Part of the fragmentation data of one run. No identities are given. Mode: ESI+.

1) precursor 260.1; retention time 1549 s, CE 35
strong (>30%): 98.0 242.1
medium (5-30%): 99.1
weak (<5%): 140.0 243.2

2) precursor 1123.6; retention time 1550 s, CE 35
strong (>30%): 1065.6 1066.7
medium (5-30%): 994.6 1067.7 1105.7 1106.7
weak (<5%): 863.5 864.6 881.4 898.6 995.7 996.7 1037.7 1038.7 1061.7 1095.7 1096.8 1107.7

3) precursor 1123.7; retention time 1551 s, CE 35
strong (>30%): 1065.7 1066.7
medium (5-30%): 994.6 1067.7 1105.7 1106.7 1107.7
weak (<5%): 863.4 881.4 898.6 948.6 995.6 996.7 1037.6 1038.5 1061.7 1095.6 1096.7

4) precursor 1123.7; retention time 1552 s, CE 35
strong (>30%): 1065.6 1066.6
medium (5-30%): 994.6 1067.7 1105.6 1106.6
weak (<5%): 863.3 898.5 899.4 948.6 995.7 996.6 1037.6 1038.7 1061.8 1095.6 1096.6 1107.6

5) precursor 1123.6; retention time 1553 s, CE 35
strong (>30%): 1065.6 1066.6
medium (5-30%): 994.6 1067.6 1105.7 1106.7
weak (<5%): 863.6 864.5 881.6 898.5 949.8 995.6 1037.6 1038.7 1095.6 1096.7 1107.7

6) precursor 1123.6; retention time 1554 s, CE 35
strong (>30%): 1065.6 1066.6
medium (5-30%): 994.6 1067.7 1105.6 1106.7
weak (<5%): 863.5 898.6 995.6 996.5 1037.7 1038.7 1039.7 1061.6 1095.6 1096.6 1097.9 1107.7

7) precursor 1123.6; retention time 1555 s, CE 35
strong (>30%): 1065.6 1066.6
medium (5-30%): 994.6 1067.8 1095.6 1105.7 1106.6 1107.7
weak (<5%): 863.4 898.7 995.6 996.6 1037.6 1038.6 1061.7 1096.6

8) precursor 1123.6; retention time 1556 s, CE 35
strong (>30%): 1065.6 1066.6
medium (5-30%): 994.5 995.6 1067.6 1105.6 1106.7 1107.7
weak (<5%): 863.5 864.7 898.7 996.7 1037.6 1038.7 1061.7 1062.7 1095.6 1096.8

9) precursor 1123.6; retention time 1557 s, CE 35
strong (>30%): 1065.6 1066.6
medium (5-30%): 994.6 1067.7 1105.6 1106.6 1107.7
weak (<5%): 863.4 864.6 881.6 899.6 995.5 996.6 1037.6 1038.7 1062.6 1095.6 1096.7

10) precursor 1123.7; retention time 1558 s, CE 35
strong (>30%): 1065.6 1066.6
medium (5-30%): 1067.6 1105.6 1106.6
weak (<5%): 863.6 864.5 948.6 966.6 994.5 995.5 996.7 1037.6 1038.6 1039.6 1095.8 1096.8 1107.7

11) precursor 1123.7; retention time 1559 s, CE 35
strong (>30%): 1065.7 1066.6
medium (5-30%): 994.7 1067.6 1105.7 1106.7 1107.7
weak (<5%): 863.4 864.4 898.7 948.6 995.7 996.8 1037.6 1038.5 1095.6 1096.7

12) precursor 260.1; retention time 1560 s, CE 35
strong (>30%): 98.0 242.1
medium (5-30%): 99.1
weak (<5%): 140.2 243.3

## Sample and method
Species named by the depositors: Lotus japonicus
Instrument: LTQ-FT (Thermo Fisher Scientific)
This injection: ecotype: B-129; tissue: flower; organism: Lotus japonicus
Project: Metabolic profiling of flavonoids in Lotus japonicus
